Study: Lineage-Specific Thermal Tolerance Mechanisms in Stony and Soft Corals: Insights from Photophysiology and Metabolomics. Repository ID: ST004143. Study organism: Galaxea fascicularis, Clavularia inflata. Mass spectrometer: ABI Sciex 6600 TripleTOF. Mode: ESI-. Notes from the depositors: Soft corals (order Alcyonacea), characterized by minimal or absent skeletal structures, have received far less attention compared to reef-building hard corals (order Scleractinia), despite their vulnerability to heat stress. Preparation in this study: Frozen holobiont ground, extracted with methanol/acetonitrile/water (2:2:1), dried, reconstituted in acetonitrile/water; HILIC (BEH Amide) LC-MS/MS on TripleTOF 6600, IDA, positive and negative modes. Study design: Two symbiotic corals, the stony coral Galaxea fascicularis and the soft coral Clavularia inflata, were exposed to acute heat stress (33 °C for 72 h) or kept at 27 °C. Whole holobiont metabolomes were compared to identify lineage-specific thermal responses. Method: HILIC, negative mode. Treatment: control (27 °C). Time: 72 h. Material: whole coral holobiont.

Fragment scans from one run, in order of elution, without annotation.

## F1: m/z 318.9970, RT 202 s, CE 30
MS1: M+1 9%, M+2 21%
Peak m/z | 158.9564 | 161.0106 | 216.9580 | 258.9592 | 258.9832 | 300.9840
rel_int | 28 | 13 | 7 | 100 | 24 | 26

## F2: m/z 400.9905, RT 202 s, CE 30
Peak m/z | 59.0142 | 59.0211 | 155.0116 | 341.0223
rel_int | 21 | 14 | 100 | 33

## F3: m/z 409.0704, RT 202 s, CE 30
Peak m/z | 210.0303 | 245.0802 | 253.0349 | 319.0812 | 372.9084
rel_int | 60 | 16 | 16 | 19 | 100

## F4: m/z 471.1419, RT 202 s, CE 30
Peak m/z | 61.9894
rel_int | 100

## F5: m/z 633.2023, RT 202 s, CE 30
Peak m/z | 61.9872 | 540.1530 | 557.2058 | 573.1924 | 601.1622 | 633.2017
rel_int | 5 | 79 | 16 | 98 | 100 | 17

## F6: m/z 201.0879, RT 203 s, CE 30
Peak m/z | 59.0145
rel_int | 100

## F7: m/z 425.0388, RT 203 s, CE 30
Peak m/z | 61.9888 | 193.0063 | 201.0244 | 245.0802
rel_int | 50 | 36 | 100 | 60

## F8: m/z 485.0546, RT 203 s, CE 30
Peak m/z | 201.0204 | 210.0258 | 269.0042 | 269.0157 | 343.0407 | 350.9993 | 358.9874 | 397.0360 | 425.0357
rel_int | 100 | 9 | 20 | 10 | 45 | 75 | 12 | 61 | 13

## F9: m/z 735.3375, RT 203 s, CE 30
Peak m/z | 277.2133 | 397.1315 | 415.1428 | 675.3518 | 735.3311
rel_int | 8 | 100 | 21 | 58 | 24

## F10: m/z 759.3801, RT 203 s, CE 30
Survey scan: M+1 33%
Peak m/z | 179.0582 | 301.2155 | 397.1348 | 415.1472 | 607.1935 | 699.3485 | 699.3847
rel_int | 4 | 28 | 100 | 24 | 7 | 47 | 7

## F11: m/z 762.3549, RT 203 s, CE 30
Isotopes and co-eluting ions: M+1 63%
Peak m/z | 61.9888 | 397.1241
rel_int | 59 | 100

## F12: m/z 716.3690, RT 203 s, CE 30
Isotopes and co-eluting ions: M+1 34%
Peak m/z | 61.9897 | 400.1470
rel_int | 100 | 49

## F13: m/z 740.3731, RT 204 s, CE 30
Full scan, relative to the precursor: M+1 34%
Peak m/z | 61.9881 | 397.1281 | 398.1424 | 680.4089
rel_int | 100 | 7 | 13 | 34

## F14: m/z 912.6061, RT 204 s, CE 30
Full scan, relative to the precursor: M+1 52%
Peak m/z | 179.0559 | 912.6078
rel_int | 1 | 100

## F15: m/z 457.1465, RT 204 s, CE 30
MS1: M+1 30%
Peak m/z | 115.0325 | 156.0630 | 175.0458 | 216.9951 | 217.0089 | 394.8801
rel_int | 21 | 100 | 8 | 9 | 33 | 64

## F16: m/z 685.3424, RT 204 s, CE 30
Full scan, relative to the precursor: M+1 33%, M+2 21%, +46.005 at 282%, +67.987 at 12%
Peak m/z | 243.2055 | 275.1949 | 287.2067 | 397.1321 | 397.1559 | 415.1513
rel_int | 25 | 4 | 18 | 100 | 37 | 43

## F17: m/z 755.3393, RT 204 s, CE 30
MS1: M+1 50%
Peak m/z | 357.2014 | 397.1420 | 419.1034 | 437.1245 | 439.1254 | 673.3614 | 695.3198
rel_int | 7 | 4 | 11 | 4 | 7 | 10 | 100

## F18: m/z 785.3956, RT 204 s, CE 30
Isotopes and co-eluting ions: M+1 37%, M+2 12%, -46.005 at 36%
Peak m/z | 327.2303 | 397.1245 | 397.1448 | 415.1384 | 415.1489 | 415.1607 | 725.3513 | 725.3774 | 725.4136
rel_int | 73 | 100 | 68 | 29 | 19 | 10 | 9 | 12 | 6

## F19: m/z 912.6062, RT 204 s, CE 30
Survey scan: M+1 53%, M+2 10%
Peak m/z | 912.6061
rel_int | 100

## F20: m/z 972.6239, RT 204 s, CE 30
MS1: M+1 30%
Peak m/z | 912.6090
rel_int | 100

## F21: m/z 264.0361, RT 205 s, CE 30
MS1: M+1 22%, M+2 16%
Peak m/z | 78.0368 | 122.0287
rel_int | 100 | 40

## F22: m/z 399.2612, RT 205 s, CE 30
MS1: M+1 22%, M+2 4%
Peak m/z | 59.0179 | 87.0569 | 116.0736 | 159.0181 | 185.1657 | 194.1251 | 229.1494 | 242.1846 | 284.2448 | 298.2483 | 298.9819 | 320.9491 | 355.2589 | 355.2814 | 399.2611
rel_int | 6 | 24 | 49 | 7 | 13 | 5 | 18 | 15 | 10 | 10 | 25 | 11 | 4 | 15 | 100

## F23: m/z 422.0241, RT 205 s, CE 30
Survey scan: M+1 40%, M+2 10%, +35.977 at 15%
Peak m/z | 122.0232 | 217.0015 | 280.0100
rel_int | 79 | 18 | 100

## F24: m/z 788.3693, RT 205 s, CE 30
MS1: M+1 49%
Peak m/z | 61.9894 | 112.9859 | 695.3078
rel_int | 100 | 31 | 61

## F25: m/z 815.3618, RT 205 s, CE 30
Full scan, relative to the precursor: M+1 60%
Peak m/z | 141.0183 | 397.1256 | 673.3450 | 695.3116 | 695.3417 | 733.3446 | 815.3515
rel_int | 40 | 9 | 31 | 100 | 12 | 4 | 14

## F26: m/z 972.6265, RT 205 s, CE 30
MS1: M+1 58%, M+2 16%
Peak m/z | 912.6171
rel_int | 100

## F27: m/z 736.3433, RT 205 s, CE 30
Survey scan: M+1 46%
Peak m/z | 61.9889 | 397.1354 | 398.1349 | 676.3626
rel_int | 100 | 5 | 7 | 7

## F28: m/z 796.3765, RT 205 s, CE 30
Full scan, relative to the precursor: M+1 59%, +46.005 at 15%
Peak m/z | 61.9878 | 78.0362 | 122.0262 | 397.1396 | 673.3578 | 676.3265 | 676.3536
rel_int | 9 | 11 | 83 | 11 | 7 | 25 | 100

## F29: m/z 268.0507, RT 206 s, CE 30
Peak m/z | 61.9905 | 79.9566 | 166.0224
rel_int | 20 | 15 | 100

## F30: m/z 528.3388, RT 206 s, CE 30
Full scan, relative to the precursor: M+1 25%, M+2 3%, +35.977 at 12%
Peak m/z | 385.2469 | 484.3126 | 498.3298 | 528.3433
rel_int | 4 | 30 | 15 | 100

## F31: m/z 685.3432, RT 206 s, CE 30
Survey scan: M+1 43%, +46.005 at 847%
Peak m/z | 287.2037 | 397.1227 | 397.1380 | 415.1467
rel_int | 60 | 53 | 71 | 100

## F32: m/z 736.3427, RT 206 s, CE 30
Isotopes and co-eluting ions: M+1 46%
Peak m/z | 61.9890 | 676.3444 | 736.3452
rel_int | 100 | 7 | 5

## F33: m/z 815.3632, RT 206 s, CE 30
Peak m/z | 141.0158 | 357.2053 | 397.1359 | 419.1071 | 673.3470 | 695.3147 | 755.3470
rel_int | 13 | 4 | 4 | 6 | 6 | 100 | 4

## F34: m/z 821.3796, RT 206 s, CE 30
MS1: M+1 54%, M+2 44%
Peak m/z | 44.9997 | 87.0118 | 147.0300 | 147.0440
rel_int | 4 | 15 | 100 | 23

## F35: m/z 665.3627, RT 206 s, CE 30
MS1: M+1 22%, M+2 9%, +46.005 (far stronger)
Peak m/z | 265.1515 | 436.2459 | 621.3140 | 621.3352 | 621.3612
rel_int | 15 | 8 | 5 | 100 | 23

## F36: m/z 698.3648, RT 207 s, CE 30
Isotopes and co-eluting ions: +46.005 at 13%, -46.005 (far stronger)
Peak m/z | 216.9984
rel_int | 100

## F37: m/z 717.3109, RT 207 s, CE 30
Peak m/z | 61.9871 | 397.1243 | 397.1481 | 415.1577 | 651.3641 | 711.3028
rel_int | 100 | 57 | 14 | 73 | 55 | 76

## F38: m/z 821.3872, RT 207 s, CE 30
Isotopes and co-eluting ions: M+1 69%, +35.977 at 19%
Peak m/z | 147.0279 | 397.1312
rel_int | 100 | 27

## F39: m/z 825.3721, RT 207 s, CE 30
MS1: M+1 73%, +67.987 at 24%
Peak m/z | 61.9894 | 151.0265
rel_int | 17 | 100

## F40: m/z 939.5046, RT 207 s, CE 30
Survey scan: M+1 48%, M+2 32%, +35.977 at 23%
Peak m/z | 151.0270 | 265.1467
rel_int | 9 | 100

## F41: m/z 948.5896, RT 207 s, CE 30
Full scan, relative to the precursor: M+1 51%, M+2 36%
Peak m/z | 265.1435 | 948.5819
rel_int | 10 | 100

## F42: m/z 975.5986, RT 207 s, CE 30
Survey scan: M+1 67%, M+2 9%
Peak m/z | 61.9920 | 915.5699 | 915.6230 | 975.5856
rel_int | 31 | 60 | 100 | 83

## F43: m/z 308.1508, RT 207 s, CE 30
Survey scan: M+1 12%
Peak m/z | 57.0358 | 61.9883
rel_int | 100 | 39

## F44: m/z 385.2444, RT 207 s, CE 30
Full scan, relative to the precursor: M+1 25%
Peak m/z | 59.0136 | 61.9896 | 298.0149
rel_int | 22 | 63 | 100

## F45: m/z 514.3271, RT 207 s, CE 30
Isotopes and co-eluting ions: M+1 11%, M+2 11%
Peak m/z | 470.2816 | 470.2995 | 484.3137 | 514.3276
rel_int | 12 | 89 | 31 | 100

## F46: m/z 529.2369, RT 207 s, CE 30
Peak m/z | 147.0294 | 455.3102
rel_int | 23 | 100

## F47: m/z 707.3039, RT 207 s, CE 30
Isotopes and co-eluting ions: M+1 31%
Peak m/z | 89.0250 | 249.1852 | 397.1382 | 415.1497 | 647.3017 | 647.3192 | 647.3388 | 647.3781 | 677.3304 | 707.3120
rel_int | 4 | 32 | 100 | 55 | 11 | 7 | 18 | 5 | 12 | 70

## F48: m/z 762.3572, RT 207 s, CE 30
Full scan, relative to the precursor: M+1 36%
Peak m/z | 61.9889 | 397.1346 | 702.3723 | 762.3528
rel_int | 100 | 9 | 15 | 8

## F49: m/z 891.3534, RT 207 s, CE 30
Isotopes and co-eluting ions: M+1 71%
Peak m/z | 217.0034 | 513.1168 | 711.2802 | 711.3048 | 771.2820 | 771.3107
rel_int | 26 | 14 | 86 | 100 | 12 | 90

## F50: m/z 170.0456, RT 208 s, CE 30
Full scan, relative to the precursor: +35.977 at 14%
Peak m/z | 134.0501
rel_int | 100

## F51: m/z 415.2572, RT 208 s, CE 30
Peak m/z | 59.0130 | 89.0224 | 119.0342 | 179.0340 | 254.1420 | 254.9548 | 270.2218 | 314.9709 | 316.9964 | 371.2295 | 371.2408
rel_int | 9 | 53 | 12 | 15 | 36 | 72 | 56 | 100 | 20 | 22 | 65

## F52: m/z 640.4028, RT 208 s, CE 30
Peak m/z | 640.3651 | 640.4037
rel_int | 8 | 100

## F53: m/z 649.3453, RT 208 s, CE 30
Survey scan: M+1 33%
Peak m/z | 61.9899 | 71.0126 | 89.0256 | 125.0244 | 235.0765 | 251.1991 | 397.1254 | 397.1395 | 415.1441
rel_int | 5 | 10 | 9 | 14 | 40 | 90 | 100 | 85 | 93

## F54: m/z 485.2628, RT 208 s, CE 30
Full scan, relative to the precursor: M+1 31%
Peak m/z | 130.0836 | 201.0218 | 243.1267 | 343.0363 | 485.2607
rel_int | 6 | 64 | 5 | 44 | 100

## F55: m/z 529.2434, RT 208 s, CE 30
Peak m/z | 147.0388
rel_int | 100

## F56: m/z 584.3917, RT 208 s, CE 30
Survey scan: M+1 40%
Peak m/z | 510.3516
rel_int | 100

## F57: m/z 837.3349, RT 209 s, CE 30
Peak m/z | 695.3298 | 777.3110
rel_int | 11 | 100

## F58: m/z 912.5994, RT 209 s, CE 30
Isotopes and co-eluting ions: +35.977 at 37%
Peak m/z | 912.5878 | 912.6204 | 912.6367
rel_int | 62 | 50 | 100

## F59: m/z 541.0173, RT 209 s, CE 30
Peak m/z | 317.0043 | 398.9846 | 399.0042 | 414.9624 | 440.9420 | 459.0161 | 467.3279 | 467.3551
rel_int | 25 | 5 | 5 | 43 | 20 | 10 | 100 | 46

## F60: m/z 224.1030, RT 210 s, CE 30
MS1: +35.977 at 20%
Peak m/z | 61.9872
rel_int | 100

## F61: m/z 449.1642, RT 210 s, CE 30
Peak m/z | 59.0131
rel_int | 100

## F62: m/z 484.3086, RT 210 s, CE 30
Peak m/z | 196.0391 | 484.3146
rel_int | 4 | 100

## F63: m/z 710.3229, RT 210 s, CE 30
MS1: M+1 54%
Peak m/z | 61.9884 | 251.1986 | 252.2056 | 397.1241 | 397.1406 | 398.1389 | 399.1390 | 400.1460 | 415.1467 | 416.1462 | 650.3435 | 710.3254
rel_int | 100 | 9 | 6 | 13 | 8 | 20 | 13 | 5 | 9 | 15 | 18 | 56
